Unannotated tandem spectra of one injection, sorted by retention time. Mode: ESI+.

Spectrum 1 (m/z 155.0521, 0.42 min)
Mass  Abund
68.005  4
70.021  99
71.025  4
72.893  4
80.008  3
82.024  66
83.030  5
84.999  16
97.037  4
98.022  14
99.053  16
110.025  5
114.006  3
125.038  5
127.053  50
153.037  6
155.052  100

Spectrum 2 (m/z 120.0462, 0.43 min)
Mass  Abund
64.993  5
76.996  38
80.991  6
91.014  55
92.019  8
93.017  4
95.011  12
102.011  5
103.017  100
104.021  21
105.008  15
118.029  16
120.047  19

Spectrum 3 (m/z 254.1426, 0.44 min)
Mass  Abund
70.021  4
98.022  13
122.062  3
125.037  24
167.090  35
194.104  5
195.088  100
196.092  8
197.103  3
254.142  6

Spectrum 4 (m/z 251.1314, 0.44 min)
Mass  Abund
70.021  4
82.011  6
83.019  7
86.056  4
93.006  7
95.021  5
98.022  10
110.035  100
111.038  4
120.046  13
122.062  3
125.037  22
166.033  6
167.090  30
178.108  31
190.109  3
194.104  4
195.088  89
196.092  5
223.134  6
234.104  4
251.132  14

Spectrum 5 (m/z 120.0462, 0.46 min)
Mass  Abund
64.993  9
76.996  47
78.001  5
80.993  4
91.014  58
92.018  9
95.009  11
96.013  4
102.008  11
103.017  100
104.020  18
105.008  18
117.023  4
118.031  14
120.045  15

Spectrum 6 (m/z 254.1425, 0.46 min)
Mass  Abund
70.021  4
98.022  12
110.035  4
122.062  3
125.037  24
167.090  32
169.106  4
194.104  5
195.088  100
196.092  8
197.104  4
254.142  6

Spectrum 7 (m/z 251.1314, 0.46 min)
Mass  Abund
70.021  3
82.011  7
83.019  6
86.056  5
93.005  8
95.021  6
98.022  9
110.035  100
111.038  4
120.046  17
125.037  19
166.033  8
167.090  26
178.108  30
190.109  4
194.104  4
195.088  75
196.092  4
223.134  7
234.103  4
251.131  15

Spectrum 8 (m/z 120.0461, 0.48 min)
Mass  Abund
64.994  4
76.996  41
80.992  4
91.015  56
92.018  5
93.030  7
95.011  12
102.009  17
103.017  100
104.019  24
105.007  9
118.031  15
120.046  19

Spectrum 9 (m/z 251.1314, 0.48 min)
Mass  Abund
70.021  4
81.003  4
82.011  8
83.019  7
86.056  5
93.006  8
95.021  6
98.021  8
110.035  100
111.038  4
120.046  23
125.037  19
166.033  6
167.090  24
178.107  31
194.104  3
195.088  72
196.091  4
223.134  6
234.104  4
251.131  14

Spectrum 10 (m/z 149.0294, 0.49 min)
Mass  Abund
76.997  27
79.012  13
81.001  5
84.039  10
91.014  23
93.018  16
95.009  23
102.008  8
103.017  100
104.019  7
105.008  6
106.027  4
108.007  6
109.018  6
110.032  4
118.032  4
120.011  5
120.045  7
122.025  5

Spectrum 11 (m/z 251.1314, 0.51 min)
Mass  Abund
70.020  4
81.002  4
82.011  8
83.019  7
84.039  4
86.056  7
93.005  7
95.021  6
98.021  7
103.017  4
110.035  100
111.039  4
120.046  40
125.037  16
166.033  7
166.058  5
167.090  25
178.107  28
190.110  4
194.103  3
195.088  77
223.133  5
234.104  4
251.132  12

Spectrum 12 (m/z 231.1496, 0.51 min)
Mass  Abund
69.025  9
70.021  34
72.037  5
74.017  8
84.040  14
86.056  100
110.035  14
112.051  4
116.035  4
120.046  4
125.036  4
129.069  4
132.071  3
169.071  9

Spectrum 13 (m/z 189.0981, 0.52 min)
Mass  Abund
70.021  21
72.039  4
84.040  15
84.999  7
86.056  100
87.059  6
91.015  5
98.022  5
103.017  31
104.022  6
107.011  3
110.032  6
112.051  4
117.021  3
120.046  42
121.047  7
130.970  4
132.069  10
139.057  4
141.035  6
145.045  9
160.047  5
187.061  4

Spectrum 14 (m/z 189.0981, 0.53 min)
Mass  Abund
70.022  22
84.003  3
84.039  10
84.997  6
86.020  3
86.056  100
87.058  4
91.016  5
93.031  4
98.024  4
103.016  31
104.021  3
110.037  7
113.036  4
115.018  4
118.031  15
120.046  45
121.047  9
127.054  4
132.069  19
141.036  5
143.042  8
145.047  4
146.032  4
147.038  4
160.049  3
170.032  3
172.055  4

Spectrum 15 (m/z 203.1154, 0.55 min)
Mass  Abund
70.020  13
84.040  20
84.998  4
86.055  73
87.059  6
91.014  18
94.984  7
97.037  4
98.937  15
102.932  5
103.015  9
108.007  4
110.034  10
112.051  4
112.997  5
115.020  32
117.023  20
118.030  100
120.047  22
126.057  6
128.074  7
130.032  22
132.047  35
132.069  11
133.050  4
136.044  5
142.035  27
143.041  43
144.050  39
146.029  60
153.073  4
158.066  4
159.064  15
160.047  5
170.032  17
188.046  12

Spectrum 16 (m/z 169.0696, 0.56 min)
Mass  Abund
70.021  100
71.025  5
72.001  10
84.041  7
91.015  7
92.016  6
94.035  7
95.024  4
96.008  5
96.041  22
98.021  33
99.024  6
103.018  16
104.020  30
107.023  20
109.040  21
110.035  6
113.069  4
115.020  19
117.023  6
118.020  6
119.025  12
120.045  12
121.049  42
124.043  4
125.044  6
130.033  14
133.045  10
134.030  8
137.039  7
139.055  4
141.025  4
142.031  4
152.042  5
154.041  7
169.069  50

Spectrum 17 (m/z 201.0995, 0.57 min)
Mass  Abund
70.021  7
71.909  5
84.041  8
84.998  3
86.056  43
91.014  5
93.008  3
98.937  100
100.037  4
110.035  13
112.999  3
115.019  19
116.951  42
117.024  11
118.030  56
120.046  5
126.056  4
128.075  4
130.032  16
132.049  12
134.965  16
142.034  10
143.041  21
144.050  14
146.029  25
152.980  4
153.071  3
159.062  7
170.032  10
188.047  3

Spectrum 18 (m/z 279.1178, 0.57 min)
Mass  Abund
70.020  9
84.039  4
86.055  3
91.014  24
98.937  12
107.012  5
110.034  3
116.035  25
116.951  4
119.014  26
120.046  6
129.069  3
136.044  100
137.047  5
147.013  3

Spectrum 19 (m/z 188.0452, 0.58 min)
Mass  Abund
86.055  4
91.015  27
103.016  5
115.019  48
116.025  9
117.023  22
118.030  100
119.034  5
120.046  4
142.034  29
143.042  78
144.049  24
146.030  24
155.031  3
170.033  8

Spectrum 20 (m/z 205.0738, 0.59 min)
Mass  Abund
91.015  9
115.019  24
116.023  3
117.023  16
118.030  100
119.033  5
130.032  18
132.048  28
142.034  23
143.042  49
144.050  37
146.029  76
147.033  5
159.063  13
170.033  18
188.045  9

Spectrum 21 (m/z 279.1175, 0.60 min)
Mass  Abund
70.021  7
84.039  5
86.019  3
86.055  4
91.014  24
98.938  17
107.013  6
116.035  22
116.951  6
118.030  3
119.014  27
120.047  10
129.070  3
134.964  4
136.044  100
137.047  5
150.047  4

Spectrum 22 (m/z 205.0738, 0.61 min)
Mass  Abund
91.015  10
115.019  23
116.023  3
117.023  16
118.030  100
119.033  5
130.032  18
132.048  27
142.034  22
143.042  46
144.050  34
146.029  69
147.033  4
159.063  11
170.033  16
188.045  7

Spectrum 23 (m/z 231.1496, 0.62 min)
Mass  Abund
69.026  6
70.021  38
72.037  10
84.004  5
84.039  4
86.056  100
87.059  3
110.035  3
116.035  7

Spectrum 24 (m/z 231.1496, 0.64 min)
Mass  Abund
69.025  9
70.021  55
71.025  4
72.037  11
84.003  9
84.039  9
86.056  100
87.059  5
110.035  6
116.035  8
129.069  4

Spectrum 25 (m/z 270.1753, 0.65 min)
Mass  Abund
70.021  3
84.039  4
86.056  5
98.022  27
110.025  5
112.051  3
113.072  8
138.096  13
141.071  14
155.052  4
166.094  17
183.123  76
184.126  5
211.121  100
212.125  9
253.147  5
270.175  15

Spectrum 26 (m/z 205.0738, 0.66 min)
Mass  Abund
91.015  9
115.019  22
116.024  3
117.023  15
118.030  100
119.034  5
130.032  17
132.048  27
142.034  22
143.042  46
144.050  34
146.029  69
147.033  4
159.063  12
170.033  16
188.045  7

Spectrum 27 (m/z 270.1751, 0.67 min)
Mass  Abund
86.056  8
98.021  27
110.029  4
113.071  6
138.096  15
141.071  17
155.053  4
166.095  13
183.123  81
184.127  5
210.138  3
211.121  100
212.124  9
253.146  5
270.175  17

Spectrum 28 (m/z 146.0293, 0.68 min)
Mass  Abund
64.994  5
88.998  5
90.007  7
91.014  100
92.018  9
103.017  3
111.986  5
112.993  9
115.019  22
116.025  6
117.022  79
118.029  60
119.035  4
126.009  3
127.020  3
128.024  5
129.020  3
142.034  4
143.041  30
144.017  3
144.049  34

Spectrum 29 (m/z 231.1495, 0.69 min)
Mass  Abund
69.026  6
70.021  44
71.023  3
72.037  18
84.003  5
84.039  6
86.055  100
87.059  4
107.013  3
110.036  5
114.075  6
116.035  19
120.046  3
129.069  4
141.072  6
142.074  5

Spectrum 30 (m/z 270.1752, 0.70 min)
Mass  Abund
84.040  4
84.999  4
86.056  7
98.022  30
98.937  3
110.025  5
113.072  6
138.096  13
141.071  16
166.095  16
183.123  85
184.126  7
211.121  100
212.124  8
253.147  4
270.174  13

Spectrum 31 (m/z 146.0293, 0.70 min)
Mass  Abund
64.994  5
88.999  9
90.005  6
91.015  100
92.019  5
112.993  3
115.019  25
116.023  8
117.023  68
118.030  44
127.020  5
128.028  6
142.033  5
143.042  26
144.049  33

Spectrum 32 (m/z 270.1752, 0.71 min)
Mass  Abund
86.056  6
98.022  26
110.032  3
113.072  6
138.096  14
141.071  12
166.094  18
183.123  77
184.125  6
211.121  100
212.124  9
253.147  4
270.175  12

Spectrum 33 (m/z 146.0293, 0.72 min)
Mass  Abund
64.994  4
88.998  8
90.006  7
91.014  100
92.018  6
111.985  4
112.994  3
115.019  27
116.021  10
117.022  83
118.030  49
126.008  3
127.020  4
142.032  6
143.042  27
144.048  22

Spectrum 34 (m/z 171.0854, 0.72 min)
Mass  Abund
70.021  5
72.037  15
88.999  3
98.060  9
110.034  3
112.999  8
115.019  100
116.020  20
128.027  4
134.028  3
140.018  4
141.026  8
142.033  18

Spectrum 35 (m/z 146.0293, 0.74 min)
Mass  Abund
64.993  5
88.999  11
90.005  8
91.014  100
92.019  5
115.018  21
116.021  10
117.023  75
118.030  53
128.016  5
142.034  3
143.041  23
144.048  23

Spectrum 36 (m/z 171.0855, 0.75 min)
Mass  Abund
72.037  9
98.057  18
100.037  4
112.998  12
115.019  100
116.021  12
117.019  4
128.025  8
130.034  4
141.026  10
142.033  28
169.048  3

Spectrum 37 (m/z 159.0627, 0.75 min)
Mass  Abund
71.908  9
72.893  3
88.998  6
90.007  11
91.015  5
98.937  56
103.017  6
105.034  7
115.018  80
116.017  14
116.950  33
117.023  100
118.026  7
130.032  91
131.039  10
132.048  55
133.052  6
134.965  10
140.017  7
141.027  7
142.035  24
143.040  9
144.038  4
152.977  6
157.046  5
159.063  7

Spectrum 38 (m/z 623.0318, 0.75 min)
Mass  Abund
125.958  4
269.921  5
274.916  4
287.932  4
289.928  6
290.911  6
291.924  5
309.938  4
311.935  4
329.944  5
331.941  14
333.935  4
351.947  10
353.943  4
373.953  5
391.964  4
393.962  23
395.957  4
413.969  13
415.964  15
455.982  22
457.976  6
475.990  25
477.985  38
478.979  4
540.004  100
541.005  9
558.015  36
623.031  91

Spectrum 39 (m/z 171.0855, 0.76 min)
Mass  Abund
70.020  5
72.000  5
72.037  13
81.027  4
86.055  6
96.041  3
97.027  4
98.058  22
100.037  4
112.999  21
115.019  100
116.018  13
128.024  8
134.027  6
140.017  3
141.026  9
142.033  17
171.087  3

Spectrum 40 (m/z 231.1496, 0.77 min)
Mass  Abund
68.006  4
69.024  6
70.021  51
71.024  5
72.037  42
73.041  5
84.002  20
84.039  27
85.004  4
85.043  3
86.056  100
87.059  9
91.014  8
103.015  6
107.012  7
110.036  16
113.000  3
113.070  4
115.019  5
116.036  60
117.039  7
119.014  4
120.046  19
129.069  10
130.033  6
132.070  7
136.043  6
138.059  4
141.074  3
142.073  5
170.030  6
171.085  4
173.061  4
181.070  6
183.085  5
188.990  4

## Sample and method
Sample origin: Paenibacillus
Mass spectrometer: impact HD
Medium: BHI
Time: 96 h
Treatment: coffee extract
Material: bacterial culture extract
Study: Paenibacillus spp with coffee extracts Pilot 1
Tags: Paenibacillus, Coffee
MassIVE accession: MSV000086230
